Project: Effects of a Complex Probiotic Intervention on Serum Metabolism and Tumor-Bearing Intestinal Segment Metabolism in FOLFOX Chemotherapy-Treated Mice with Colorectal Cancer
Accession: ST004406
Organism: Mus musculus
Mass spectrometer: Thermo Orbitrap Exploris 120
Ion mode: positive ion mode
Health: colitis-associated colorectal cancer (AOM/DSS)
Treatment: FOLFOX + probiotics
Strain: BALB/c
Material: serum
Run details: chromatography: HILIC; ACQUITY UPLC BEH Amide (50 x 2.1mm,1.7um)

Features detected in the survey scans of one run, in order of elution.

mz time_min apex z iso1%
236.022 2.66 6.8e4 - -
169.170 2.66 6.8e4 - -
338.148 2.67 1.5e5 - -
282.178 2.67 1.0e5 - -
459.250 2.67 9.8e4 - -
331.203 2.67 9.4e4 - -
264.081 2.67 8.9e4 - -
612.182 2.67 6.7e4 - -
702.535 2.67 5.9e4 - -
140.002 2.68 2.1e6 - -
266.203 2.68 5.2e5 - -
191.150 2.68 1.1e5 - -
144.102 2.68 1.0e5 - -
307.122 2.68 9.3e4 - -
234.127 2.68 8.6e4 - -
247.176 2.70 3.0e5 - -
476.302 2.70 1.9e5 - -
190.107 2.70 1.1e5 - -
183.062 2.71 2.7e6 1 5
176.139 2.71 1.0e6 1 9
194.138 2.71 3.4e5 - -
244.177 2.71 2.0e5 - -
206.150 2.71 1.4e5 - -
417.240 2.71 5.3e4 - -
199.101 2.72 9.5e5 1 8
202.118 2.72 7.7e5 1 9
182.074 2.72 6.1e5 - -
205.044 2.72 5.8e5 - -
178.086 2.72 3.6e5 - -
279.134 2.72 2.6e5 - -
214.092 2.72 2.5e5 - -
271.096 2.72 1.5e5 - -
232.118 2.72 1.4e5 - -
141.005 2.72 1.2e5 - -
252.052 2.72 1.1e5 - -
322.054 2.72 8.9e4 - -
250.038 2.72 8.7e4 - -
157.975 2.72 8.3e4 - -
319.116 2.72 7.5e4 - -
236.074 2.72 6.8e4 - -
76.076 2.72 6.5e4 - -
326.192 2.72 6.2e4 - -
158.081 2.72 5.7e4 - -
116.107 2.72 5.1e4 - -
87.100 2.73 1.8e6 - -
221.018 2.73 1.2e6 1 6
230.070 2.73 6.4e5 1 9
260.074 2.73 4.3e5 - -
342.170 2.73 3.9e5 1 21
301.143 2.73 2.6e5 - -
276.048 2.73 2.4e5 - -
133.099 2.73 2.3e5 - -
288.180 2.73 2.3e5 - -
248.043 2.73 1.9e5 - -
223.107 2.73 1.8e5 - -
252.102 2.73 1.6e5 - -
223.084 2.73 1.5e5 - -
618.384 2.73 1.3e5 - -
158.972 2.73 1.2e5 - -
304.044 2.73 1.2e5 - -
249.037 2.73 1.0e5 - -
170.129 2.73 9.9e4 - -
80.049 2.73 9.4e4 - -
288.253 2.73 6.3e4 - -
361.164 2.73 6.1e4 - -
130.086 2.74 2.1e6 1 7
186.112 2.74 8.0e5 - -
454.316 2.74 6.7e5 - -
394.114 2.74 6.1e5 1 16
117.048 2.74 4.2e5 - -
411.049 2.74 4.0e5 - -
172.097 2.74 3.2e5 - -
84.081 2.74 3.0e5 - -
237.098 2.74 2.7e5 - -
287.091 2.74 2.7e5 - -
244.079 2.74 2.1e5 - -
260.053 2.74 1.9e5 - -
353.087 2.74 1.8e5 - -
184.046 2.74 1.5e5 - -
610.053 2.74 1.5e5 - -
166.051 2.74 1.0e5 - -
258.074 2.74 1.0e5 - -
371.098 2.74 9.5e4 - -
428.099 2.74 7.5e4 - -
148.097 2.74 6.4e4 - -
150.112 2.75 1.7e6 1 7
179.005 2.75 5.5e5 - -
427.023 2.75 4.3e5 - -
184.058 2.75 2.9e5 - -
243.984 2.75 1.5e5 - -
442.997 2.75 1.2e5 - -
158.129 2.75 1.1e5 - -
122.071 2.75 1.1e5 - -
259.958 2.75 1.0e5 - -
274.164 2.75 1.0e5 - -
309.042 2.75 9.1e4 - -
113.071 2.75 9.0e4 - -
449.005 2.75 8.1e4 - -
228.010 2.75 7.4e4 - -
70.029 2.75 5.5e4 - -
104.992 2.75 5.5e4 - -
276.180 2.77 2.7e6 1 14
140.002 2.77 2.4e6 - -
181.028 2.77 1.2e6 1 7
177.134 2.77 4.1e5 - -
323.000 2.77 2.2e5 - -
128.071 2.77 2.0e5 - -
162.076 2.77 1.4e5 - -
616.369 2.77 1.1e5 - -
322.004 2.77 7.3e4 - -
336.060 2.77 7.0e4 - -
173.071 2.78 8.5e5 1 10
190.097 2.78 5.8e5 - -
86.060 2.78 4.3e5 - -
146.081 2.78 3.5e5 - -
125.071 2.78 3.4e5 - -
416.250 2.78 3.1e5 - -
533.151 2.78 2.5e5 - -
307.026 2.78 1.6e5 - -
393.118 2.78 1.6e5 - -
253.116 2.78 1.6e5 - -
221.042 2.78 1.4e5 - -
191.105 2.78 1.1e5 - -
161.071 2.78 1.1e5 - -
100.112 2.78 6.5e4 - -
567.135 2.78 6.5e4 - -
205.068 2.79 2.2e6 1 7
196.023 2.79 2.0e6 1 4
230.139 2.79 1.4e6 - -
220.108 2.79 9.7e5 1 12
158.067 2.79 9.1e5 - -
233.063 2.79 5.4e5 - -
365.047 2.79 4.7e5 1 17
98.975 2.79 4.3e5 - -
114.055 2.79 3.0e5 - -
280.069 2.79 3.0e5 - -
260.222 2.79 2.2e5 - -
264.095 2.79 2.0e5 - -
191.081 2.79 2.0e5 - -
517.174 2.79 1.5e5 - -
224.113 2.79 1.4e5 - -
200.997 2.79 1.4e5 - -
116.986 2.79 1.4e5 - -
141.139 2.79 8.5e4 - -
179.118 2.79 8.5e4 - -
98.035 2.79 7.2e4 - -
350.075 2.79 7.1e4 - -
337.109 2.79 6.7e4 - -
553.097 2.79 5.5e4 - -
430.316 2.80 2.8e6 1 25
391.102 2.80 2.8e6 1 12
138.055 2.80 2.4e6 - -
180.049 2.80 1.6e6 1 5
406.079 2.80 9.5e5 - -
74.096 2.80 7.8e5 1 6
267.095 2.80 6.2e5 1 11
89.071 2.80 5.4e5 - -
122.081 2.80 5.4e5 - -
477.213 2.80 3.2e5 1 31
307.044 2.80 3.0e5 - -
246.095 2.80 2.9e5 - -
582.120 2.80 2.5e5 - -
112.062 2.80 2.4e5 - -
239.100 2.80 2.2e5 - -
348.077 2.80 1.4e5 - -
126.066 2.80 1.4e5 - -
132.066 2.80 1.1e5 - -
459.102 2.80 1.1e5 - -
266.173 2.80 1.1e5 - -
363.090 2.80 1.0e5 - -
87.055 2.80 1.0e5 - -
143.081 2.80 9.9e4 - -
115.087 2.80 9.5e4 - -
402.057 2.80 9.4e4 - -
198.097 2.80 9.3e4 - -
315.087 2.80 9.0e4 - -
198.124 2.80 8.9e4 - -
183.088 2.80 8.7e4 - -
321.058 2.80 8.6e4 - -
115.061 2.80 8.6e4 - -
350.112 2.80 8.0e4 - -
250.178 2.80 7.9e4 - -
175.985 2.80 7.7e4 - -
88.087 2.80 7.2e4 - -
166.061 2.80 7.0e4 - -
462.077 2.80 6.8e4 - -
252.157 2.80 6.4e4 - -
145.076 2.80 6.0e4 - -
305.046 2.80 5.3e4 - -
125.107 2.80 5.3e4 - -
175.002 2.80 5.1e4 - -
219.026 2.81 1.5e6 1 7
108.056 2.81 1.0e6 1 6
279.039 2.81 9.2e5 1 11
390.105 2.81 7.0e5 - -
263.061 2.81 3.6e5 - -
590.354 2.81 3.2e5 - -
282.013 2.81 2.5e5 - -
97.040 2.81 2.2e5 - -
117.102 2.81 2.0e5 - -
